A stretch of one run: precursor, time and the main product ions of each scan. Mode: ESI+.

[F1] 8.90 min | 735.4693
# | MZ | relative abundance
--- | --- | ---
1 | 133.984 | 0.042
2 | 141.091 | 0.038
3 | 226.955 | 0.047
4 | 233.189 | 0.040
5 | 279.197 | 0.038
6 | 291.186 | 0.055
7 | 292.195 | 0.057
8 | 414.275 | 0.039
9 | 430.900 | 0.046
10 | 467.261 | 0.181
11 | 468.257 | 0.051
12 | 469.273 | 0.038
13 | 503.375 | 0.038
14 | 509.271 | 0.100
15 | 520.364 | 0.039
16 | 574.428 | 0.053
17 | 733.407 | 0.082
18 | 735.464 | 1.000

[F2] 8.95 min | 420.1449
# | MZ | relative abundance
--- | --- | ---
1 | 146.101 | 0.065
2 | 149.022 | 0.098
3 | 179.068 | 0.081
4 | 211.055 | 0.086
5 | 240.993 | 0.114
6 | 242.001 | 0.104
7 | 242.997 | 0.077
8 | 259.010 | 0.100
9 | 270.014 | 0.083
10 | 272.001 | 0.061
11 | 307.053 | 0.061
12 | 313.209 | 0.072
13 | 364.081 | 0.062
14 | 388.115 | 0.088
15 | 389.121 | 0.107
16 | 390.111 | 0.067
17 | 392.131 | 0.078
18 | 420.140 | 1.000

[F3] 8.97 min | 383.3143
# | MZ | relative abundance
--- | --- | ---
1 | 160.984 | 0.072
2 | 161.102 | 0.086
3 | 199.151 | 0.089
4 | 214.114 | 0.088
5 | 226.062 | 0.064
6 | 233.073 | 0.071
7 | 279.131 | 0.064
8 | 286.090 | 0.071
9 | 295.192 | 0.223
10 | 313.209 | 0.177
11 | 314.207 | 0.116
12 | 326.286 | 0.073
13 | 331.216 | 0.090
14 | 332.235 | 0.069
15 | 361.254 | 0.066
16 | 362.268 | 0.076
17 | 381.154 | 0.081
18 | 383.312 | 1.000

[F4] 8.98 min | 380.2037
# | MZ | relative abundance
--- | --- | ---
1 | 105.073 | 0.267
2 | 119.842 | 0.298
3 | 124.124 | 0.354
4 | 228.252 | 0.286
5 | 261.142 | 0.280
6 | 295.194 | 0.292
7 | 301.212 | 0.472
8 | 311.182 | 0.348
9 | 313.204 | 0.484
10 | 314.205 | 0.460
11 | 325.259 | 0.273
12 | 331.216 | 1.000
13 | 332.219 | 0.391
14 | 345.230 | 0.286
15 | 349.220 | 0.267
16 | 359.212 | 0.286
17 | 361.284 | 0.261
18 | 363.819 | 0.311

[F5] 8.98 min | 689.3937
# | MZ | relative abundance
--- | --- | ---
1 | 143.055 | 0.114
2 | 148.130 | 0.098
3 | 205.087 | 0.109
4 | 241.139 | 0.089
5 | 295.187 | 0.087
6 | 390.198 | 0.096
7 | 395.282 | 0.125
8 | 404.204 | 0.087
9 | 413.288 | 0.089
10 | 414.200 | 0.096
11 | 421.295 | 0.092
12 | 438.177 | 0.092
13 | 553.394 | 0.089
14 | 569.428 | 0.114
15 | 578.381 | 0.096
16 | 579.429 | 0.116
17 | 685.413 | 0.111
18 | 689.388 | 1.000

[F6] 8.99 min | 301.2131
# | MZ | relative abundance
--- | --- | ---
1 | 103.075 | 0.054
2 | 109.114 | 0.054
3 | 115.077 | 0.053
4 | 146.124 | 0.056
5 | 151.146 | 0.056
6 | 177.055 | 0.049
7 | 200.090 | 0.071
8 | 229.086 | 0.045
9 | 239.239 | 0.064
10 | 240.234 | 0.047
11 | 247.176 | 0.055
12 | 257.249 | 0.154
13 | 258.250 | 0.296
14 | 259.255 | 0.050
15 | 276.262 | 0.058
16 | 278.725 | 0.062
17 | 299.177 | 0.071
18 | 301.212 | 1.000

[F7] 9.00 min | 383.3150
# | MZ | relative abundance
--- | --- | ---
1 | 150.042 | 0.047
2 | 221.119 | 0.045
3 | 239.166 | 0.038
4 | 241.136 | 0.041
5 | 245.227 | 0.054
6 | 258.111 | 0.042
7 | 271.168 | 0.041
8 | 295.195 | 0.065
9 | 301.210 | 0.038
10 | 311.663 | 0.038
11 | 313.199 | 0.059
12 | 313.275 | 0.050
13 | 314.207 | 0.064
14 | 331.216 | 0.121
15 | 331.705 | 0.049
16 | 380.299 | 0.040
17 | 381.199 | 0.105
18 | 383.312 | 1.000

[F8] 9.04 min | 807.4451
# | MZ | relative abundance
--- | --- | ---
1 | 219.102 | 0.072
2 | 234.088 | 0.044
3 | 300.134 | 0.049
4 | 367.235 | 0.042
5 | 368.198 | 0.115
6 | 380.218 | 0.059
7 | 384.203 | 0.050
8 | 398.227 | 0.107
9 | 399.226 | 0.042
10 | 434.193 | 0.038
11 | 464.184 | 0.077
12 | 639.321 | 0.053
13 | 735.466 | 0.041
14 | 736.477 | 0.050
15 | 737.471 | 0.066
16 | 789.418 | 0.040
17 | 799.499 | 0.038
18 | 807.439 | 1.000

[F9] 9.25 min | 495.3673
# | MZ | relative abundance
--- | --- | ---
1 | 131.081 | 0.077
2 | 166.066 | 0.078
3 | 220.936 | 0.062
4 | 226.950 | 0.209
5 | 229.089 | 0.070
6 | 254.044 | 0.065
7 | 381.142 | 0.068
8 | 382.293 | 0.064
9 | 390.202 | 0.067
10 | 431.065 | 0.062
11 | 431.147 | 0.064
12 | 453.324 | 0.070
13 | 453.358 | 0.064
14 | 461.352 | 0.067
15 | 477.379 | 0.070
16 | 493.308 | 0.093
17 | 493.449 | 0.067
18 | 495.365 | 1.000

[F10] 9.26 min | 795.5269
# | MZ | relative abundance
--- | --- | ---
1 | 211.165 | 0.080
2 | 224.100 | 0.072
3 | 245.133 | 0.083
4 | 278.114 | 0.071
5 | 309.244 | 0.096
6 | 320.869 | 0.083
7 | 381.289 | 0.075
8 | 437.186 | 0.071
9 | 450.811 | 0.081
10 | 455.259 | 0.080
11 | 495.293 | 0.081
12 | 495.367 | 0.124
13 | 511.284 | 0.655
14 | 512.294 | 0.155
15 | 514.303 | 0.080
16 | 600.789 | 0.081
17 | 695.478 | 0.092
18 | 795.523 | 1.000

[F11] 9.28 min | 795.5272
# | MZ | relative abundance
--- | --- | ---
1 | 97.032 | 0.032
2 | 207.210 | 0.032
3 | 236.207 | 0.033
4 | 243.086 | 0.050
5 | 294.947 | 0.036
6 | 337.263 | 0.039
7 | 352.295 | 0.035
8 | 390.199 | 0.032
9 | 495.289 | 0.050
10 | 511.286 | 0.444
11 | 512.288 | 0.128
12 | 513.297 | 0.049
13 | 546.341 | 0.037
14 | 628.369 | 0.032
15 | 791.422 | 0.033
16 | 792.447 | 0.034
17 | 793.525 | 0.056
18 | 795.520 | 1.000

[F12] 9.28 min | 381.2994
# | MZ | relative abundance
--- | --- | ---
1 | 109.104 | 0.094
2 | 153.066 | 0.072
3 | 158.193 | 0.061
4 | 173.138 | 0.108
5 | 195.032 | 0.063
6 | 224.109 | 0.079
7 | 225.076 | 0.080
8 | 239.239 | 0.066
9 | 254.958 | 0.084
10 | 255.136 | 0.079
11 | 280.102 | 0.080
12 | 313.204 | 0.082
13 | 340.869 | 0.065
14 | 341.203 | 0.070
15 | 378.280 | 0.091
16 | 379.419 | 0.068
17 | 381.297 | 1.000

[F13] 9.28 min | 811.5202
# | MZ | relative abundance
--- | --- | ---
1 | 262.053 | 0.110
2 | 315.107 | 0.183
3 | 316.105 | 0.129
4 | 355.139 | 0.144
5 | 356.150 | 0.099
6 | 411.199 | 0.140
7 | 414.215 | 0.100
8 | 441.215 | 0.105
9 | 495.297 | 0.249
10 | 509.267 | 0.143
11 | 569.289 | 0.157
12 | 597.323 | 0.582
13 | 625.358 | 0.099
14 | 639.368 | 0.127
15 | 653.379 | 0.180
16 | 737.437 | 0.118
17 | 751.474 | 0.102
18 | 811.514 | 1.000

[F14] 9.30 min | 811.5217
# | MZ | relative abundance
--- | --- | ---
1 | 226.955 | 0.049
2 | 243.087 | 0.036
3 | 343.138 | 0.075
4 | 355.139 | 0.041
5 | 381.293 | 0.035
6 | 411.191 | 0.044
7 | 413.216 | 0.042
8 | 473.297 | 0.035
9 | 495.295 | 0.082
10 | 496.294 | 0.064
11 | 509.268 | 0.050
12 | 525.302 | 0.035
13 | 541.290 | 0.036
14 | 569.294 | 0.035
15 | 597.323 | 0.153
16 | 640.435 | 0.041
17 | 807.425 | 0.064
18 | 811.516 | 1.000

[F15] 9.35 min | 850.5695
# | MZ | relative abundance
--- | --- | ---
1 | 226.950 | 0.133
2 | 313.284 | 0.092
3 | 317.080 | 0.085
4 | 337.208 | 0.088
5 | 378.203 | 0.077
6 | 430.904 | 0.078
7 | 432.260 | 0.077
8 | 508.287 | 0.118
9 | 538.293 | 0.087
10 | 555.226 | 0.081
11 | 570.872 | 0.078
12 | 724.298 | 0.082
13 | 759.524 | 0.088
14 | 808.008 | 0.136
15 | 820.554 | 0.350
16 | 821.562 | 0.264
17 | 822.551 | 0.127
18 | 850.562 | 1.000

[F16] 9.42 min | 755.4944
# | MZ | relative abundance
--- | --- | ---
1 | 226.947 | 0.098
2 | 242.061 | 0.091
3 | 309.152 | 0.085
4 | 311.255 | 0.178
5 | 322.232 | 0.092
6 | 345.244 | 0.088
7 | 469.280 | 0.161
8 | 486.234 | 0.085
9 | 541.300 | 0.223
10 | 542.302 | 0.095
11 | 583.341 | 0.105
12 | 593.474 | 0.128
13 | 594.488 | 0.087
14 | 701.390 | 0.089
15 | 737.484 | 0.188
16 | 752.507 | 0.112
17 | 752.877 | 0.089
18 | 755.491 | 1.000

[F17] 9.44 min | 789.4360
# | MZ | relative abundance
--- | --- | ---
1 | 136.091 | 0.127
2 | 226.954 | 0.157
3 | 247.166 | 0.107
4 | 251.197 | 0.097
5 | 267.165 | 0.097
6 | 309.124 | 0.100
7 | 335.139 | 0.102
8 | 366.261 | 0.102
9 | 375.232 | 0.099
10 | 432.199 | 1.000
11 | 433.203 | 0.266
12 | 435.189 | 0.093
13 | 509.270 | 0.195
14 | 510.280 | 0.104
15 | 565.350 | 0.114
16 | 773.230 | 0.093
17 | 787.506 | 0.129
18 | 789.429 | 0.645

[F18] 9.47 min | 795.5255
# | MZ | relative abundance
--- | --- | ---
1 | 192.147 | 0.057
2 | 212.141 | 0.052
3 | 305.209 | 0.068
4 | 323.218 | 0.074
5 | 364.246 | 0.082
6 | 432.214 | 0.051
7 | 495.294 | 0.317
8 | 496.292 | 0.128
9 | 509.271 | 0.297
10 | 510.273 | 0.078
11 | 511.286 | 0.072
12 | 523.315 | 0.054
13 | 592.817 | 0.075
14 | 745.311 | 0.054
15 | 791.432 | 0.079
16 | 792.424 | 0.076
17 | 793.505 | 1.000
18 | 795.519 | 0.678

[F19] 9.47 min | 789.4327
# | MZ | relative abundance
--- | --- | ---
1 | 135.125 | 0.134
2 | 226.949 | 0.164
3 | 233.207 | 0.148
4 | 272.132 | 0.148
5 | 321.199 | 0.152
6 | 432.198 | 0.808
7 | 432.250 | 0.134
8 | 433.205 | 0.418
9 | 494.090 | 0.134
10 | 495.300 | 0.293
11 | 496.305 | 0.180
12 | 509.275 | 1.000
13 | 510.279 | 0.164
14 | 644.102 | 0.139
15 | 699.215 | 0.129
16 | 770.542 | 0.141
17 | 787.415 | 0.152
18 | 789.430 | 0.402

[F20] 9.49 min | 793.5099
# | MZ | relative abundance
--- | --- | ---
1 | 173.076 | 0.023
2 | 243.082 | 0.033
3 | 291.192 | 0.026
4 | 321.202 | 0.043
5 | 347.222 | 0.023
6 | 384.842 | 0.023
7 | 389.314 | 0.023
8 | 430.924 | 0.029
9 | 432.199 | 0.033
10 | 495.291 | 0.130
11 | 496.294 | 0.043
12 | 509.272 | 0.433
13 | 509.358 | 0.039
14 | 510.273 | 0.148
15 | 789.428 | 0.033
16 | 790.434 | 0.075
17 | 791.449 | 0.028
18 | 793.506 | 1.000

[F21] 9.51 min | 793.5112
# | MZ | relative abundance
--- | --- | ---
1 | 226.952 | 0.039
2 | 247.163 | 0.021
3 | 251.203 | 0.020
4 | 291.189 | 0.025
5 | 311.255 | 0.025
6 | 321.199 | 0.027
7 | 322.204 | 0.027
8 | 495.295 | 0.108
9 | 496.294 | 0.022
10 | 509.271 | 0.596
11 | 510.269 | 0.102
12 | 511.275 | 0.125
13 | 730.476 | 0.020
14 | 744.936 | 0.019
15 | 789.432 | 0.039
16 | 790.431 | 0.053
17 | 791.433 | 0.039
18 | 793.506 | 1.000

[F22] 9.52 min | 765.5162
# | MZ | relative abundance
--- | --- | ---
1 | 109.106 | 0.041
2 | 123.115 | 0.037
3 | 158.960 | 0.094
4 | 177.090 | 0.041
5 | 196.952 | 0.055
6 | 223.214 | 0.052
7 | 339.129 | 0.038
8 | 353.294 | 0.042
9 | 371.095 | 0.038
10 | 371.195 | 0.036
11 | 391.154 | 0.038
12 | 495.290 | 0.098
13 | 497.294 | 0.044
14 | 511.289 | 0.236
15 | 512.286 | 0.101
16 | 591.462 | 0.042
17 | 763.496 | 0.069
18 | 765.509 | 1.000

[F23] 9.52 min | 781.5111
# | MZ | relative abundance
--- | --- | ---
1 | 185.041 | 0.089
2 | 315.106 | 0.132
3 | 343.136 | 0.087
4 | 373.106 | 0.114
5 | 413.214 | 0.149
6 | 495.292 | 0.290
7 | 496.291 | 0.144
8 | 527.284 | 0.123
9 | 528.277 | 0.104
10 | 567.314 | 0.336
11 | 568.309 | 0.104
12 | 581.331 | 0.186
13 | 609.360 | 0.166
14 | 637.389 | 0.166
15 | 665.419 | 0.118
16 | 707.438 | 0.080
17 | 763.496 | 0.131
18 | 781.507 | 1.000

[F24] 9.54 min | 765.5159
# | MZ | relative abundance
--- | --- | ---
1 | 116.044 | 0.019
2 | 162.018 | 0.019
3 | 226.954 | 0.037
4 | 240.241 | 0.018
5 | 255.054 | 0.028
6 | 392.225 | 0.020
7 | 495.292 | 0.065
8 | 496.294 | 0.023
9 | 511.284 | 0.135
10 | 512.293 | 0.052
11 | 603.447 | 0.024
12 | 604.458 | 0.021
13 | 730.467 | 0.023
14 | 761.479 | 0.031
15 | 762.453 | 0.019
16 | 763.486 | 0.041
17 | 763.503 | 0.027
18 | 765.510 | 1.000

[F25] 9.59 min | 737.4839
# | MZ | relative abundance
--- | --- | ---
1 | 167.073 | 0.087
2 | 224.113 | 0.088
3 | 257.179 | 0.107
4 | 311.254 | 0.124
5 | 325.236 | 0.114
6 | 349.232 | 0.073
7 | 364.712 | 0.088
8 | 469.282 | 0.193
9 | 493.389 | 0.124
10 | 509.269 | 0.175
11 | 511.293 | 0.080
12 | 533.419 | 0.077
13 | 561.445 | 0.142
14 | 716.099 | 0.075
15 | 727.445 | 0.085
16 | 734.464 | 0.084
17 | 735.475 | 0.159
18 | 737.476 | 1.000

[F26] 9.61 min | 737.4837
# | MZ | relative abundance
--- | --- | ---
1 | 246.185 | 0.046
2 | 251.202 | 0.046
3 | 257.175 | 0.104
4 | 289.707 | 0.044
5 | 311.274 | 0.110
6 | 323.225 | 0.045
7 | 359.218 | 0.044
8 | 469.277 | 0.075
9 | 470.278 | 0.062
10 | 493.379 | 0.098
11 | 509.274 | 0.131
12 | 510.278 | 0.048
13 | 511.275 | 0.126
14 | 532.838 | 0.050
15 | 561.446 | 0.080
16 | 680.537 | 0.049
17 | 690.286 | 0.044
18 | 737.478 | 1.000

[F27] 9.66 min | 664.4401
# | MZ | relative abundance
--- | --- | ---
1 | 144.074 | 0.096
2 | 158.965 | 0.081
3 | 170.962 | 0.094
4 | 192.083 | 0.100
5 | 252.879 | 0.094
6 | 253.873 | 0.102
7 | 311.224 | 0.085
8 | 369.310 | 0.105
9 | 393.290 | 0.088
10 | 430.928 | 0.118
11 | 562.377 | 0.109
12 | 585.828 | 0.126
13 | 601.555 | 0.094
14 | 634.861 | 0.086
15 | 648.990 | 0.085
16 | 653.979 | 0.083
17 | 662.455 | 0.090
18 | 664.434 | 1.000

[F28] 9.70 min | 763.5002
# | MZ | relative abundance
--- | --- | ---
1 | 93.083 | 0.034
2 | 133.106 | 0.024
3 | 211.061 | 0.023
4 | 226.953 | 0.069
5 | 290.120 | 0.024
6 | 291.194 | 0.035
7 | 495.296 | 0.115
8 | 496.292 | 0.067
9 | 507.290 | 0.022
10 | 509.267 | 0.059
11 | 510.275 | 0.046
12 | 511.287 | 0.030
13 | 512.269 | 0.030
14 | 601.450 | 0.022
15 | 697.453 | 0.026
16 | 731.983 | 0.024
17 | 761.425 | 0.033
18 | 763.494 | 1.000

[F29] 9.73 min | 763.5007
# | MZ | relative abundance
--- | --- | ---
1 | 167.145 | 0.013
2 | 203.058 | 0.013
3 | 269.208 | 0.014
4 | 288.922 | 0.017
5 | 291.194 | 0.037
6 | 292.197 | 0.016
7 | 311.256 | 0.026
8 | 430.916 | 0.013
9 | 495.290 | 0.115
10 | 496.295 | 0.033
11 | 497.293 | 0.018
12 | 509.270 | 0.125
13 | 510.271 | 0.036
14 | 511.282 | 0.017
15 | 731.584 | 0.015
16 | 760.987 | 0.020
17 | 761.468 | 0.019
18 | 763.496 | 1.000

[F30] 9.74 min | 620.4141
# | MZ | relative abundance
--- | --- | ---
1 | 209.077 | 0.080
2 | 231.106 | 0.082
3 | 249.987 | 0.078
4 | 298.131 | 0.087
5 | 298.176 | 0.127
6 | 303.121 | 0.107
7 | 318.208 | 0.078
8 | 340.142 | 0.095
9 | 388.223 | 0.080
10 | 390.237 | 0.083
11 | 392.233 | 0.087
12 | 399.221 | 0.085
13 | 445.011 | 0.083
14 | 450.224 | 0.078
15 | 463.128 | 0.080
16 | 594.309 | 0.082
17 | 615.114 | 0.094
18 | 620.409 | 1.000

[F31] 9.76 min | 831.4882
# | MZ | relative abundance
--- | --- | ---
1 | 158.963 | 0.150
2 | 224.111 | 0.112
3 | 226.951 | 0.139
4 | 251.203 | 0.095
5 | 288.926 | 0.143
6 | 305.889 | 0.102
7 | 345.130 | 0.098
8 | 509.273 | 0.202
9 | 510.265 | 0.104
10 | 535.299 | 0.120
11 | 560.882 | 0.120
12 | 696.873 | 0.095
13 | 728.041 | 0.109
14 | 763.493 | 1.000
15 | 764.499 | 0.318
16 | 765.504 | 0.209
17 | 766.506 | 0.120
18 | 785.475 | 0.136

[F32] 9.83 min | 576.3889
# | MZ | relative abundance
--- | --- | ---
1 | 145.103 | 0.061
2 | 147.977 | 0.081
3 | 153.058 | 0.075
4 | 189.119 | 0.065
5 | 226.949 | 0.086
6 | 306.893 | 0.065
7 | 343.228 | 0.062
8 | 376.266 | 0.073
9 | 411.249 | 0.082
10 | 426.910 | 0.075
11 | 442.888 | 0.115
12 | 510.879 | 0.062
13 | 545.286 | 0.075
14 | 562.627 | 0.075
15 | 565.890 | 0.063
16 | 569.888 | 0.081
17 | 573.905 | 0.065
18 | 576.383 | 1.000

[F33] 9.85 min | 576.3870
# | MZ | relative abundance
--- | --- | ---
1 | 111.079 | 0.063
2 | 111.113 | 0.059
3 | 121.100 | 0.078
4 | 210.085 | 0.056
5 | 210.118 | 0.073
6 | 226.951 | 0.094
7 | 302.879 | 0.059
8 | 311.254 | 0.114
9 | 326.243 | 0.058
10 | 375.733 | 0.069
11 | 439.319 | 0.058
12 | 540.390 | 0.076
13 | 559.441 | 0.054
14 | 561.452 | 0.060
15 | 573.402 | 0.058
16 | 574.312 | 0.070
17 | 574.395 | 0.103
18 | 576.385 | 1.000

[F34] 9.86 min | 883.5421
# | MZ | relative abundance
--- | --- | ---
1 | 158.970 | 0.056
2 | 181.064 | 0.059
3 | 216.916 | 0.064
4 | 226.947 | 0.082
5 | 405.141 | 0.053
6 | 467.253 | 0.052
7 | 467.288 | 0.070
8 | 473.924 | 0.057
9 | 629.304 | 0.162
10 | 630.305 | 0.061
11 | 657.349 | 0.124
12 | 658.359 | 0.072
13 | 721.477 | 0.092
14 | 764.505 | 0.052
15 | 793.843 | 0.052
16 | 794.640 | 0.062
17 | 811.912 | 0.075
18 | 883.537 | 1.000

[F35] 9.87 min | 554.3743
# | MZ | relative abundance
--- | --- | ---
1 | 148.086 | 0.073
2 | 166.071 | 0.078
3 | 224.110 | 0.069
4 | 226.965 | 0.089
5 | 241.211 | 0.069
6 | 336.766 | 0.081
7 | 358.272 | 0.087
8 | 390.242 | 0.097
9 | 390.729 | 0.083
10 | 421.703 | 0.103
11 | 499.432 | 0.075
12 | 524.354 | 0.070
13 | 540.991 | 0.072
14 | 543.889 | 0.083
15 | 552.377 | 0.075
16 | 552.420 | 0.162
17 | 552.584 | 0.083
18 | 554.370 | 1.000

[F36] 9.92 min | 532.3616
# | MZ | relative abundance
--- | --- | ---
1 | 165.054 | 0.080
2 | 166.061 | 0.090
3 | 181.093 | 0.080
4 | 188.099 | 0.100
5 | 225.109 | 0.086
6 | 226.958 | 0.098
7 | 237.154 | 0.096
8 | 250.126 | 0.086
9 | 362.927 | 0.086
10 | 395.726 | 0.115
11 | 396.902 | 0.110
12 | 430.235 | 0.080
13 | 520.819 | 0.127
14 | 521.364 | 0.110
15 | 521.882 | 0.092
16 | 529.373 | 0.151
17 | 530.419 | 0.080
18 | 532.358 | 1.000

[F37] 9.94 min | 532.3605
# | MZ | relative abundance
--- | --- | ---
1 | 140.072 | 0.033
2 | 195.107 | 0.028
3 | 226.950 | 0.043
4 | 227.246 | 0.028
5 | 232.133 | 0.030
6 | 243.153 | 0.034
7 | 261.129 | 0.028
8 | 350.158 | 0.027
9 | 397.234 | 0.044
10 | 465.221 | 0.067
11 | 489.813 | 0.034
12 | 509.804 | 0.035
13 | 521.876 | 0.036
14 | 522.860 | 0.042
15 | 529.378 | 0.041
16 | 530.380 | 0.056
17 | 530.447 | 0.030
18 | 532.357 | 1.000

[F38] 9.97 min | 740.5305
# | MZ | relative abundance
--- | --- | ---
1 | 174.090 | 0.042
2 | 226.951 | 0.101
3 | 229.155 | 0.045
4 | 283.216 | 0.046
5 | 305.274 | 0.046
6 | 325.237 | 0.072
7 | 465.218 | 0.064
8 | 466.219 | 0.046
9 | 514.305 | 0.043
10 | 561.449 | 0.119
11 | 562.448 | 0.071
12 | 564.496 | 0.242
13 | 565.496 | 0.132
14 | 566.506 | 0.057
15 | 580.480 | 0.046
16 | 737.482 | 0.138
17 | 738.484 | 0.083
18 | 740.529 | 1.000

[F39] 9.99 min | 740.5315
# | MZ | relative abundance
--- | --- | ---
1 | 123.121 | 0.051
2 | 158.961 | 0.075
3 | 199.033 | 0.051
4 | 226.948 | 0.049
5 | 247.132 | 0.052
6 | 280.133 | 0.044
7 | 306.150 | 0.047
8 | 311.256 | 0.066
9 | 345.241 | 0.050
10 | 456.168 | 0.045
11 | 465.098 | 0.051
12 | 564.497 | 0.310
13 | 565.500 | 0.222
14 | 566.571 | 0.046
15 | 580.508 | 0.044
16 | 737.481 | 0.059
17 | 738.500 | 0.068
18 | 740.529 | 1.000

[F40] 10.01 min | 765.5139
# | MZ | relative abundance
--- | --- | ---
1 | 223.208 | 0.089
2 | 226.953 | 0.135
3 | 269.199 | 0.095
4 | 326.874 | 0.092
5 | 330.245 | 0.152
6 | 362.927 | 0.105
7 | 414.212 | 0.095
8 | 492.873 | 0.094
9 | 495.291 | 0.265
10 | 496.296 | 0.103
11 | 509.268 | 0.088
12 | 511.287 | 0.088
13 | 566.881 | 0.118
14 | 599.414 | 0.102
15 | 762.445 | 0.097
16 | 762.499 | 0.202
17 | 763.497 | 1.000
18 | 765.512 | 0.912

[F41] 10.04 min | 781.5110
# | MZ | relative abundance
--- | --- | ---
1 | 194.094 | 0.065
2 | 226.951 | 0.144
3 | 254.215 | 0.066
4 | 263.172 | 0.074
5 | 357.156 | 0.064
6 | 382.208 | 0.063
7 | 419.177 | 0.064
8 | 495.292 | 0.110
9 | 567.314 | 0.067
10 | 634.857 | 0.091
11 | 651.372 | 0.401
12 | 652.373 | 0.157
13 | 654.383 | 0.070
14 | 763.498 | 0.107
15 | 778.475 | 0.078
16 | 778.546 | 0.076
17 | 779.518 | 0.103
18 | 781.507 | 1.000

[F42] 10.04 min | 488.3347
# | MZ | relative abundance
--- | --- | ---
1 | 191.177 | 0.060
2 | 208.056 | 0.060
3 | 226.947 | 0.062
4 | 273.181 | 0.065
5 | 294.189 | 0.066
6 | 341.737 | 0.073
7 | 352.901 | 0.077
8 | 422.885 | 0.059
9 | 423.237 | 0.062
10 | 449.144 | 0.062
11 | 471.781 | 0.066
12 | 477.340 | 0.076
13 | 485.335 | 0.065
14 | 485.388 | 0.083
15 | 486.335 | 0.107
16 | 486.385 | 0.079
17 | 486.498 | 0.068
18 | 488.330 | 1.000

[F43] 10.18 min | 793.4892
# | MZ | relative abundance
--- | --- | ---
1 | 129.054 | 0.123
2 | 171.076 | 0.111
3 | 180.082 | 0.119
4 | 226.950 | 0.165
5 | 250.888 | 0.115
6 | 294.937 | 0.117
7 | 309.282 | 0.125
8 | 315.225 | 0.121
9 | 341.226 | 0.163
10 | 392.233 | 0.158
11 | 491.256 | 0.496
12 | 519.130 | 0.121
13 | 543.285 | 0.125
14 | 543.319 | 0.154
15 | 661.799 | 0.113
16 | 737.409 | 0.113
17 | 791.525 | 0.125
18 | 793.485 | 1.000

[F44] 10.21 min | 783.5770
# | MZ | relative abundance
--- | --- | ---
1 | 281.171 | 0.051
2 | 301.142 | 0.081
3 | 393.297 | 1.000
4 | 394.301 | 0.238
5 | 395.305 | 0.047
6 | 413.265 | 0.521
7 | 414.267 | 0.232

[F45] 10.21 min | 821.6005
# | MZ | relative abundance
--- | --- | ---
1 | 100.080 | 0.104
2 | 141.089 | 0.096
3 | 184.075 | 0.096
4 | 226.952 | 0.136
5 | 309.236 | 0.092
6 | 334.287 | 0.109
7 | 336.989 | 0.115
8 | 344.258 | 0.092
9 | 352.012 | 0.096
10 | 393.297 | 0.130
11 | 429.241 | 0.595
12 | 430.242 | 0.148
13 | 430.922 | 0.098
14 | 431.235 | 0.119
15 | 435.323 | 0.106
16 | 515.888 | 0.092
17 | 628.379 | 0.104
18 | 821.590 | 1.000

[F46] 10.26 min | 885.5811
# | MZ | relative abundance
--- | --- | ---
1 | 226.954 | 0.075
2 | 294.934 | 0.044
3 | 301.141 | 0.037
4 | 362.925 | 0.046
5 | 363.049 | 0.038
6 | 413.265 | 0.508
7 | 414.271 | 0.066
8 | 415.267 | 0.042
9 | 429.245 | 0.040
10 | 430.909 | 0.051
11 | 491.210 | 0.040
12 | 494.562 | 0.156
13 | 495.299 | 1.000
14 | 495.577 | 0.100
15 | 496.303 | 0.469
16 | 497.301 | 0.057
17 | 536.331 | 0.083
18 | 885.573 | 0.064

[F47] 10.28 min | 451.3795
# | MZ | relative abundance
--- | --- | ---
1 | 171.002 | 0.032
2 | 301.140 | 0.046
3 | 413.266 | 1.000
4 | 414.269 | 0.133
5 | 451.375 | 0.187

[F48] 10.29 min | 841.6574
# | MZ | relative abundance
--- | --- | ---
1 | 158.963 | 0.140
2 | 219.167 | 0.117
3 | 226.951 | 0.398
4 | 301.141 | 0.089
5 | 349.231 | 0.097
6 | 413.264 | 1.000
7 | 414.273 | 0.517
8 | 415.274 | 0.133
9 | 429.175 | 0.090
10 | 430.911 | 0.092
11 | 451.374 | 0.543
12 | 452.329 | 0.094
13 | 452.385 | 0.135
14 | 566.883 | 0.117
15 | 568.781 | 0.097
16 | 599.351 | 0.092
17 | 634.880 | 0.133
18 | 837.528 | 0.090

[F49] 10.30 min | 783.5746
# | MZ | relative abundance
--- | --- | ---
1 | 226.950 | 0.102
2 | 301.142 | 0.069
3 | 345.148 | 0.055
4 | 393.298 | 1.000
5 | 394.300 | 0.207
6 | 395.302 | 0.118
7 | 413.265 | 0.692
8 | 414.272 | 0.066
9 | 430.923 | 0.056
10 | 442.870 | 0.061
11 | 495.293 | 0.078
12 | 497.305 | 0.142
13 | 527.290 | 0.167
14 | 527.362 | 0.060
15 | 528.290 | 0.071
16 | 709.451 | 0.147
17 | 710.463 | 0.059
18 | 781.504 | 0.426

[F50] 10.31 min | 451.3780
# | MZ | relative abundance
--- | --- | ---
1 | 180.986 | 0.054
2 | 189.013 | 0.065
3 | 228.893 | 0.048
4 | 237.144 | 0.049
5 | 250.995 | 0.068
6 | 263.220 | 0.048
7 | 270.222 | 0.077
8 | 301.139 | 0.085
9 | 302.153 | 0.055
10 | 315.095 | 0.044
11 | 320.866 | 0.050
12 | 333.029 | 0.049
13 | 335.179 | 0.048
14 | 413.266 | 1.000
15 | 414.270 | 0.334
16 | 414.447 | 0.045
17 | 449.190 | 0.045
18 | 451.376 | 0.449

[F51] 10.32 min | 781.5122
# | MZ | relative abundance
--- | --- | ---
1 | 226.949 | 0.060
2 | 235.129 | 0.047
3 | 301.137 | 0.067
4 | 308.890 | 0.054
5 | 315.095 | 0.062
6 | 393.297 | 1.000
7 | 394.301 | 0.195
8 | 395.305 | 0.072
9 | 413.263 | 0.441
10 | 414.269 | 0.066
11 | 495.291 | 0.072
12 | 497.387 | 0.047
13 | 527.279 | 0.065
14 | 651.364 | 0.049
15 | 652.402 | 0.051
16 | 709.449 | 0.091
17 | 779.500 | 0.057
18 | 781.504 | 0.320

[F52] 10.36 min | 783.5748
# | MZ | relative abundance
--- | --- | ---
1 | 220.075 | 0.092
2 | 226.952 | 0.083
3 | 244.168 | 0.074
4 | 269.136 | 0.075
5 | 301.142 | 0.122
6 | 378.914 | 0.085
7 | 393.296 | 1.000
8 | 394.302 | 0.263
9 | 394.356 | 0.096
10 | 413.262 | 0.636
11 | 414.267 | 0.235
12 | 495.299 | 0.077
13 | 507.119 | 0.075
14 | 555.342 | 0.088
15 | 556.520 | 0.081
16 | 651.370 | 0.124
17 | 709.449 | 0.088
18 | 781.508 | 0.183

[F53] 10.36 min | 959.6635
# | MZ | relative abundance
--- | --- | ---
1 | 90.981 | 0.100
2 | 226.954 | 0.156
3 | 284.819 | 0.095
4 | 301.137 | 0.239
5 | 413.264 | 1.000
6 | 413.341 | 0.083
7 | 414.266 | 0.286
8 | 415.310 | 0.118
9 | 499.889 | 0.090
10 | 566.890 | 0.087
11 | 569.377 | 0.504
12 | 570.384 | 0.303
13 | 645.865 | 0.093
14 | 881.674 | 0.083
15 | 928.075 | 0.118
16 | 956.594 | 0.097
17 | 956.646 | 0.087
18 | 957.998 | 0.097

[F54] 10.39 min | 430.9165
# | MZ | relative abundance
--- | --- | ---
1 | 158.966 | 0.143
2 | 226.951 | 1.000
3 | 227.950 | 0.067
4 | 294.938 | 0.166
5 | 305.200 | 0.073
6 | 384.299 | 0.067
7 | 387.176 | 0.067
8 | 391.297 | 0.068
9 | 396.738 | 0.191
10 | 397.244 | 0.077
11 | 397.358 | 0.067
12 | 398.243 | 0.108
13 | 405.733 | 0.070
14 | 409.261 | 0.066
15 | 427.726 | 0.070
16 | 428.365 | 0.086
17 | 429.238 | 0.262
18 | 429.320 | 0.090

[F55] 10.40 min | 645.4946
# | MZ | relative abundance
--- | --- | ---
1 | 133.982 | 0.069
2 | 174.932 | 0.062
3 | 209.094 | 0.067
4 | 226.948 | 0.099
5 | 237.071 | 0.054
6 | 253.090 | 0.061
7 | 333.279 | 0.057
8 | 388.870 | 0.058
9 | 393.235 | 0.053
10 | 442.851 | 0.069
11 | 477.326 | 0.057
12 | 485.777 | 0.054
13 | 533.862 | 0.056
14 | 566.244 | 0.056
15 | 570.386 | 0.065
16 | 602.830 | 0.056
17 | 642.474 | 0.100
18 | 645.486 | 1.000

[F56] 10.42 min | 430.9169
# | MZ | relative abundance
--- | --- | ---
1 | 94.069 | 0.078
2 | 127.115 | 0.084
3 | 157.001 | 0.080
4 | 158.964 | 0.290
5 | 226.952 | 1.000
6 | 312.299 | 0.081
7 | 320.865 | 0.081
8 | 329.248 | 0.080
9 | 330.726 | 0.083
10 | 362.929 | 0.090
11 | 387.737 | 0.159
12 | 388.243 | 0.092
13 | 393.301 | 0.128
14 | 396.738 | 0.141
15 | 397.245 | 0.209
16 | 398.244 | 0.095
17 | 429.236 | 0.235
18 | 429.318 | 0.128

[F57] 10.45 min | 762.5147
# | MZ | relative abundance
--- | --- | ---
1 | 158.962 | 0.090
2 | 160.986 | 0.109
3 | 219.099 | 0.094
4 | 249.151 | 0.095
5 | 288.934 | 0.103
6 | 315.296 | 0.094
7 | 318.242 | 0.118
8 | 362.909 | 0.101
9 | 362.954 | 0.107
10 | 388.180 | 0.097
11 | 390.859 | 0.097
12 | 393.291 | 0.181
13 | 413.259 | 0.145
14 | 471.185 | 0.095
15 | 477.340 | 0.105
16 | 495.295 | 0.155
17 | 524.605 | 0.103
18 | 762.508 | 1.000

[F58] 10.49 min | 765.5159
# | MZ | relative abundance
--- | --- | ---
1 | 158.962 | 0.097
2 | 165.164 | 0.063
3 | 167.003 | 0.061
4 | 185.041 | 0.062
5 | 226.953 | 0.373
6 | 250.122 | 0.059
7 | 362.926 | 0.101
8 | 413.265 | 0.086
9 | 430.919 | 0.072
10 | 497.307 | 0.085
11 | 498.901 | 0.078
12 | 509.272 | 0.133
13 | 510.280 | 0.083
14 | 681.238 | 0.058
15 | 710.767 | 0.068
16 | 762.502 | 0.097
17 | 763.506 | 0.183
18 | 765.512 | 1.000

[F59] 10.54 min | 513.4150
# | MZ | relative abundance
--- | --- | ---
1 | 224.106 | 0.055
2 | 226.953 | 0.124
3 | 228.956 | 0.051
4 | 243.944 | 0.055
5 | 309.919 | 0.055
6 | 380.913 | 0.051
7 | 413.267 | 0.102
8 | 414.270 | 0.066
9 | 456.836 | 0.062
10 | 474.127 | 0.054
11 | 482.817 | 0.051
12 | 493.149 | 0.053
13 | 510.357 | 0.060
14 | 510.565 | 0.153
15 | 511.333 | 0.099
16 | 511.391 | 0.062
17 | 511.577 | 0.064
18 | 513.413 | 1.000

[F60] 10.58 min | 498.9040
# | MZ | relative abundance
--- | --- | ---
1 | 90.975 | 0.050
2 | 116.051 | 0.059
3 | 158.965 | 0.099
4 | 169.052 | 0.063
5 | 182.895 | 0.049
6 | 185.030 | 0.067
7 | 226.951 | 1.000
8 | 227.207 | 0.048
9 | 227.954 | 0.126
10 | 362.924 | 0.182
11 | 363.922 | 0.056
12 | 388.851 | 0.052
13 | 430.913 | 0.124
14 | 431.913 | 0.093
15 | 457.283 | 0.050
16 | 466.333 | 0.050
17 | 495.566 | 0.112
18 | 497.303 | 0.050

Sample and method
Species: Cyanobacteria
MS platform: maXis
Preparation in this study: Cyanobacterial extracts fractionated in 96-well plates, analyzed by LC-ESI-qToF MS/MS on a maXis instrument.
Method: LC-ESI-qToF MS/MS, maXis
Project: Cyanobacteria
